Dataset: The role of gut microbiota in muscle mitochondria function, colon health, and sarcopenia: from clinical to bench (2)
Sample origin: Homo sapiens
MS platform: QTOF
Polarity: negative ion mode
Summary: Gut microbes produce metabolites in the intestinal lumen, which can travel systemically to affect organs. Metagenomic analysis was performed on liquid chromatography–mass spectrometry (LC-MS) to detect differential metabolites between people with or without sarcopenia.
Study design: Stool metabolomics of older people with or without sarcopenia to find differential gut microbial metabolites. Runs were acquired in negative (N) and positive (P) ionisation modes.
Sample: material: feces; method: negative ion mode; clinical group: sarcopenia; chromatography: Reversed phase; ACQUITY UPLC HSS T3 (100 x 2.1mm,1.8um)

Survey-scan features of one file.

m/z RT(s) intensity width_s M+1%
153.017 103 7.5e2 5 -
285.059 103 6.2e2 2 -
390.953 103 4.6e2 3 -
183.878 103 4.0e2 3 -
589.234 103 3.6e2 4 -
231.977 104 8.2e2 5 -
315.988 104 5.4e2 3 -
282.918 104 4.8e2 4 -
185.962 104 4.7e2 4 -
393.893 104 3.3e2 17 -
279.943 104 3.2e2 3 -
303.989 104 2.9e2 4 -
216.012 104 6.7e2 4 -
281.913 104 5.8e2 4 -
261.977 104 5.1e2 4 -
231.135 104 4.4e2 4 -
229.002 104 4.3e2 4 -
259.894 104 4.0e2 3 -
237.099 104 3.8e2 2 -
274.093 104 3.2e2 3 -
117.055 105 1.1e3 4 -
173.045 105 5.1e2 7 -
187.108 105 4.8e2 6 -
292.878 105 3.5e2 3 -
197.067 105 4.1e2 3 -
161.082 106 5.3e2 4 -
518.216 106 3.6e2 3 -
161.045 107 3.8e2 4 -
115.040 107 4.9e2 20 -
215.057 107 2.6e2 6 -
495.166 108 6.4e2 8 -
171.030 108 4.4e2 4 -
622.270 108 4.0e2 3 -
103.055 108 5.6e2 3 -
222.030 108 5.3e2 4 -
254.975 108 4.8e2 3 -
246.074 108 4.6e2 3 -
202.071 108 4.5e2 6 -
657.219 108 3.7e2 7 -
324.913 108 3.1e2 2 -
322.060 108 3.0e2 2 -
119.037 108 2.8e2 5 -
303.912 109 5.4e2 3 -
285.946 109 4.2e2 3 -
480.028 109 3.8e2 2 -
326.910 109 3.2e2 2 -
103.920 109 1.0e3 63 -
284.021 109 7.4e2 4 -
249.049 109 6.5e2 4 -
279.020 109 4.1e2 2 -
201.077 109 3.8e2 3 -
124.891 109 3.3e2 10 -
123.902 110 3.1e2 4 -
331.115 110 6.3e2 5 -
305.909 110 5.1e2 4 -
420.004 110 3.7e2 2 -
97.961 111 3.8e2 12 -
327.118 111 3.7e2 3 -
167.909 111 3.2e2 9 -
161.046 111 3.6e2 3 -
175.061 112 6.4e2 6 -
403.921 112 4.9e2 2 -
304.079 112 4.5e2 2 -
655.219 112 1.0e3 3 -
277.060 112 9.8e2 4 -
365.946 112 7.8e2 3 -
187.108 112 5.8e2 5 -
291.988 112 5.7e2 80 -
717.212 112 4.2e2 6 -
301.103 112 3.8e2 3 -
279.057 112 3.5e2 3 -
682.239 113 6.4e2 7 -
401.924 113 5.7e2 2 -
367.944 113 4.9e2 3 -
189.858 113 4.7e2 56 -
243.916 113 3.5e2 2 -
259.130 113 7.9e2 5 -
243.897 113 5.8e2 30 -
619.244 113 5.4e2 6 -
223.846 113 5.1e2 19 -
241.921 113 4.9e2 4 -
186.856 113 3.6e2 8 -
267.941 113 3.2e2 13 -
187.061 113 2.8e2 3 -
108.045 114 4.4e2 4 -
201.124 114 3.1e2 3 -
87.010 114 2.5e2 6 -
152.036 114 4.8e2 4 -
201.835 114 3.8e2 9 -
185.875 114 3.5e2 8 -
245.895 114 3.1e2 15 -
133.015 114 3.1e2 4 -
141.017 115 4.4e2 60 -
184.884 115 3.5e2 5 -
181.839 115 2.9e2 5 -
124.041 115 2.7e2 2 -
161.082 116 6.0e2 3 -
173.045 116 6.0e2 4 -
240.051 116 5.4e2 5 -
288.155 116 5.0e2 3 -
271.082 116 3.5e2 5 -
396.126 116 8.9e2 3 -
331.116 116 5.9e2 3 -
105.002 116 4.0e2 2 -
211.047 116 3.8e2 3 -
227.930 116 3.2e2 5 -
281.248 117 2.9e2 6 -
555.159 117 2.6e2 3 -
236.056 118 5.6e2 3 -
283.039 118 4.6e2 6 -
839.337 118 3.9e2 10 -
184.884 118 3.7e2 18 -
229.082 118 8.0e2 4 -
203.886 118 4.9e2 15 -
258.145 119 3.7e2 4 -
245.113 119 3.2e2 2 -
493.167 120 6.2e2 5 -
520.187 120 4.9e2 5 -
144.046 120 8.6e2 5 -
232.028 120 8.2e2 5 -
198.907 120 2.6e2 3 -
178.834 121 1.0e3 81 -
277.119 121 4.2e2 4 -
169.050 121 3.9e2 3 -
188.035 121 3.5e2 6 -
250.984 121 6.8e2 5 -
357.076 121 5.4e2 12 -
238.073 121 2.8e2 4 -
216.012 122 5.8e2 5 -
231.978 122 4.5e2 3 -
220.931 122 4.5e2 3 -
295.870 122 7.0e2 5 -
229.003 122 3.9e2 2 -
259.129 123 5.5e2 4 -
281.099 123 4.4e2 2 -
108.046 123 3.9e2 4 -
285.060 123 2.3e2 2 -
306.991 123 9.1e2 3 -
146.083 123 8.5e2 3 -
342.968 123 7.7e2 3 -
378.943 123 7.6e2 3 -
344.965 123 5.3e2 2 -
193.816 123 3.0e2 11 -
203.055 124 1.0e3 5 -
380.941 124 6.0e2 3 -
393.892 124 3.0e2 17 -
197.903 125 3.4e2 14 -
346.161 125 5.3e2 3 -
243.895 125 4.4e2 5 -
245.895 125 3.7e2 16 -
198.906 125 3.1e2 4 -
195.933 126 4.0e2 28 -
187.061 126 2.5e2 5 -
222.830 127 7.0e2 127 -
166.866 127 3.0e2 3 -
294.044 128 4.8e2 5 -
168.887 128 9.7e2 75 -
269.066 128 5.7e2 4 -
192.958 129 6.2e2 29 -
157.863 129 3.3e2 11 -
203.886 130 4.2e2 29 -
373.172 130 3.2e2 6 -
839.337 130 3.0e2 3 -
117.056 130 5.7e2 4 -
236.056 131 6.8e2 6 -
713.261 131 4.3e2 8 -
229.155 131 1.2e3 4 -
677.284 131 4.9e2 5 -
124.891 131 3.8e2 25 -
740.281 131 3.3e2 3 -
232.975 132 4.7e2 41 -
269.114 132 3.3e2 2 -
227.903 132 3.2e2 9 -
97.961 133 3.9e2 18 -
189.076 133 8.2e2 6 -
214.880 133 4.4e2 29 -
316.150 134 4.1e2 5 -
189.040 134 8.0e2 4 -
955.969 134 2.7e2 4 -
157.014 135 5.1e2 6 -
142.033 135 4.2e2 3 -
113.025 135 2.8e2 2 -
233.102 135 5.5e2 2 -
330.166 135 2.6e2 6 -
180.831 135 2.5e2 5 -
125.025 136 4.6e2 5 -
393.893 136 3.1e2 8 -
178.051 137 6.1e2 3 -
227.056 137 3.1e2 3 -
415.182 138 6.6e2 8 -
115.040 138 4.3e2 4 -
198.077 138 3.1e2 2 -
184.884 138 3.1e2 5 -
124.041 139 1.0e3 4 -
210.077 139 5.6e2 3 -
317.892 139 5.3e2 4 -
94.030 139 4.7e2 7 -
113.061 139 7.1e2 4 -
371.888 139 5.9e2 2 -
110.036 139 5.8e2 2 -
